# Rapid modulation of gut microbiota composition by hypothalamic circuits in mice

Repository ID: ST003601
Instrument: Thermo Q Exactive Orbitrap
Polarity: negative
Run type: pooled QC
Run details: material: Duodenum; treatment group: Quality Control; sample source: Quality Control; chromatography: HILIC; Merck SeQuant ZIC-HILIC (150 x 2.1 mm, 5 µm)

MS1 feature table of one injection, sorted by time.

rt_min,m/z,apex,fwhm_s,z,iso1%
21.45,209.9197,4.9e4,58,-,-
21.45,157.8844,2.8e4,13,-,-
21.50,240.9024,3.7e4,16,-,-
21.55,83.0256,2.2e5,213,-,-
21.55,213.8838,3.5e4,45,-,-
21.55,162.8951,3.0e4,39,-,-
21.61,90.9811,4.6e5,71,-,-
21.61,90.9927,1.8e5,29,-,-
21.66,82.9466,6.7e4,71,-,-
21.66,96.0099,4.7e4,22,-,-
21.66,316.9211,2.6e4,32,-,-
21.71,91.0274,4.4e5,32,-,-
21.71,91.0141,1.4e5,19,-,-
21.71,203.9373,5.7e4,161,-,-
21.71,175.0258,3.2e4,55,-,-
21.77,127.9405,3.2e4,26,-,-
21.77,176.8442,3.0e4,29,-,-
21.82,91.9909,6.8e4,96,-,-
21.82,145.9509,5.9e4,170,-,-
21.82,181.0377,5.5e4,35,-,-
21.82,343.8937,5.4e4,113,-,-
21.82,119.0362,5.1e4,45,-,-
21.87,102.0205,6.2e4,74,-,-
21.87,113.0257,6.0e4,202,-,-
21.87,194.9895,5.2e4,119,-,-
21.87,159.9873,3.4e4,29,-,-
21.93,452.3017,6.5e4,26,-,-
21.93,224.9998,5.8e4,164,-,-
21.93,90.9878,5.7e4,29,-,-
21.93,146.9731,5.6e4,35,-,-
21.93,286.9506,5.2e4,113,-,-
21.93,295.2278,4.8e4,39,-,-
21.93,113.0564,3.8e4,16,-,-
21.93,144.9246,3.2e4,61,-,-
21.93,143.0474,2.9e4,32,-,-
21.93,208.9740,2.7e4,29,-,-
21.93,346.0563,2.6e4,19,-,-
21.98,155.8753,4.3e4,45,-,-
22.03,182.9974,8.7e4,35,-,-
22.03,188.9339,8.3e4,167,-,-
22.03,161.8436,8.2e4,81,-,-
22.03,453.2855,4.6e4,26,-,-
22.03,159.0674,4.5e4,97,-,-
22.03,68.9947,4.3e4,64,-,-
22.03,172.9422,3.9e4,35,-,-
22.09,75.0090,5.0e5,434,-,-
22.09,90.9813,4.6e5,29,-,-
22.09,289.0676,4.5e4,135,-,-
22.09,130.9935,4.0e4,39,-,-
22.09,155.0473,3.8e4,74,-,-
22.09,316.9482,3.7e4,42,-,-
22.09,138.8614,3.0e4,26,-,-
22.20,68.9958,4.2e5,61,-,-
22.20,91.0120,1.8e5,13,-,-
22.20,90.9828,1.3e5,13,-,-
22.20,182.9975,9.9e4,58,-,-
22.20,219.0149,4.5e4,122,-,-
22.20,129.0318,3.5e4,32,-,-
22.25,181.9385,5.0e4,74,-,-
22.30,275.9059,9.3e4,135,-,-
22.30,289.9020,3.6e4,39,-,-
22.30,125.0368,3.4e4,32,-,-
22.36,190.8594,9.8e4,164,-,-
22.41,91.0285,3.3e5,19,-,-
22.41,124.8923,6.5e4,100,-,-
22.41,92.9287,5.2e4,39,-,-
22.41,102.9496,4.9e4,68,-,-
22.41,154.9973,4.0e4,93,-,-
22.41,163.9300,3.4e4,48,-,-
22.46,68.9958,3.6e5,19,-,-
22.46,302.9419,4.8e4,74,-,-
22.46,386.8412,3.4e4,58,-,-
22.46,169.0629,3.3e4,26,-,-
22.46,191.8627,2.9e4,64,-,-
22.52,90.9804,3.6e5,19,-,-
22.52,98.0256,8.2e4,354,-,-
22.52,316.8746,4.3e4,64,-,-
22.52,62.9852,4.0e4,29,-,-
22.52,423.2751,3.0e4,36,-,-
22.57,128.8793,5.0e4,77,-,-
22.57,116.9085,4.7e4,154,-,-
22.57,170.8849,4.1e4,61,-,-
22.63,258.9155,1.9e5,267,-,-
22.63,96.0100,6.3e4,64,-,-
22.63,182.8975,5.7e4,116,-,-
22.63,292.8962,3.9e4,74,-,-
22.63,157.8844,3.4e4,71,-,-
22.63,187.9351,3.3e4,32,-,-
22.68,90.9808,4.3e5,19,-,-
22.68,265.8770,5.9e4,113,-,-
22.68,114.9911,5.3e4,116,-,-
22.68,316.9210,5.2e4,68,-,-
22.68,171.9873,4.1e4,55,-,-
22.73,91.0276,4.7e5,52,-,-
22.73,239.9039,5.0e4,32,-,-
22.79,326.9035,1.0e5,113,-,-
22.79,91.0176,9.7e4,52,-,-
22.79,188.9500,7.0e4,109,-,-
22.79,181.0376,3.7e4,42,-,-
22.79,342.8771,2.8e4,32,-,-
22.84,68.9958,3.8e5,19,-,-
22.84,146.9398,2.7e5,389,-,-
22.84,240.9110,1.3e5,81,-,-
22.84,231.9438,9.9e4,145,-,-
22.84,164.0726,6.0e4,87,-,-
22.84,135.9221,4.8e4,58,-,-
22.84,216.8848,3.5e4,35,-,-
22.84,155.8753,3.0e4,26,-,-
22.89,90.9826,2.2e5,19,-,-
22.95,180.9006,1.5e5,106,-,-
22.95,187.8723,4.3e4,74,-,-
23.00,158.8477,1.9e5,177,-,-
23.00,248.9603,1.2e5,61,-,-
23.00,136.9111,7.2e4,103,-,-
23.00,248.8870,6.0e4,52,-,-
23.00,255.8221,5.1e4,93,-,-
23.00,181.9385,4.5e4,48,-,-
23.00,394.8910,3.9e4,103,-,-
23.00,210.9694,3.1e4,45,-,-
23.06,181.9481,7.3e4,132,-,-
23.06,172.9422,5.1e4,109,-,-
23.06,238.9320,4.1e4,97,-,-
23.11,237.9503,6.4e4,80,-,-
23.11,129.0319,4.1e4,32,-,-
23.11,142.9973,3.7e4,32,-,-
23.11,148.0449,3.5e4,35,-,-
23.11,206.9223,3.2e4,51,-,-
23.16,104.9550,7.6e4,161,-,-
23.16,94.0121,7.3e4,216,-,-
23.16,143.0724,3.1e4,87,-,-
23.22,265.9503,6.7e4,132,-,-
23.22,204.9250,6.1e4,35,-,-
23.22,158.9921,3.3e4,29,-,-
23.22,138.8613,2.9e4,71,-,-
23.27,90.9812,4.3e5,45,-,-
23.27,91.0136,2.2e5,29,-,-
23.27,118.9053,6.1e4,254,-,-
23.27,248.9219,5.4e4,106,-,-
23.27,175.0257,4.2e4,19,-,-
23.27,235.9263,3.6e4,109,-,-
23.27,159.0674,3.3e4,103,-,-
23.32,257.8192,5.3e4,177,-,-
23.38,209.9495,4.4e4,77,-,-
23.38,135.9722,3.4e4,55,-,-
23.38,313.9310,3.2e4,35,-,-
23.43,91.0276,3.9e5,13,-,-
23.43,228.9991,1.7e5,71,-,-
23.59,91.0266,2.7e5,10,-,-
23.59,182.9801,7.4e4,32,-,-
23.59,90.9344,6.3e4,51,-,-
23.59,115.0161,4.4e4,132,-,-
23.59,190.9503,4.3e4,90,-,-
23.59,90.9711,3.6e4,19,-,-
23.64,68.9958,3.7e5,26,-,-
23.64,115.0413,8.4e4,122,-,-
23.64,116.9085,5.1e4,90,-,-
23.70,226.9096,3.6e5,38,-,-
23.70,146.9245,2.7e5,48,-,-
23.70,83.0256,2.1e5,186,-,-
23.70,228.9049,1.1e5,51,-,-
23.70,102.9346,6.9e4,55,-,-
23.70,277.9064,6.7e4,109,-,-
23.70,82.9466,6.2e4,106,-,-
23.70,182.9202,6.2e4,38,-,-
23.70,163.9146,4.2e4,109,-,-
23.70,345.8939,4.2e4,48,-,-
23.70,294.8966,3.8e4,48,-,-
23.70,245.9024,3.8e4,64,-,-
23.70,152.9969,2.8e4,22,-,-
23.75,192.9295,7.2e5,55,-,-
23.75,216.8813,1.9e5,29,-,-
23.75,260.9158,1.7e5,55,-,-
23.75,148.9198,1.1e5,35,-,-
23.75,262.9114,7.5e4,42,-,-
23.75,328.9038,7.1e4,55,-,-
23.75,340.8599,4.0e4,29,-,-
23.75,206.9453,3.9e4,35,-,-
23.75,295.2281,3.5e4,26,-,-
23.75,199.8911,3.2e4,22,-,-
23.75,130.0885,3.0e4,26,-,-
23.80,220.8735,6.8e4,93,-,-
23.80,342.8554,3.5e4,35,-,-
23.80,338.8592,2.5e4,19,-,-
23.91,136.8957,6.5e4,42,-,-
23.91,196.9220,5.4e4,35,-,-
23.91,102.9496,4.3e4,22,-,-
23.91,114.9911,4.1e4,48,-,-
23.91,138.8924,3.1e4,26,-,-
23.96,245.8948,8.2e5,106,-,-
23.96,91.0272,4.6e5,26,-,-
23.96,194.9249,2.8e5,58,-,-
23.96,247.8924,1.2e5,68,-,-
23.96,148.9400,7.0e4,35,-,-
23.96,224.0416,6.4e4,71,-,-
23.96,148.0449,5.0e4,74,-,-
23.96,388.8412,3.9e4,38,-,-
23.96,150.9356,2.9e4,26,-,-
24.02,209.9196,1.7e5,71,-,-
24.02,211.9142,1.3e5,267,-,-
24.02,330.8988,4.5e4,26,-,-
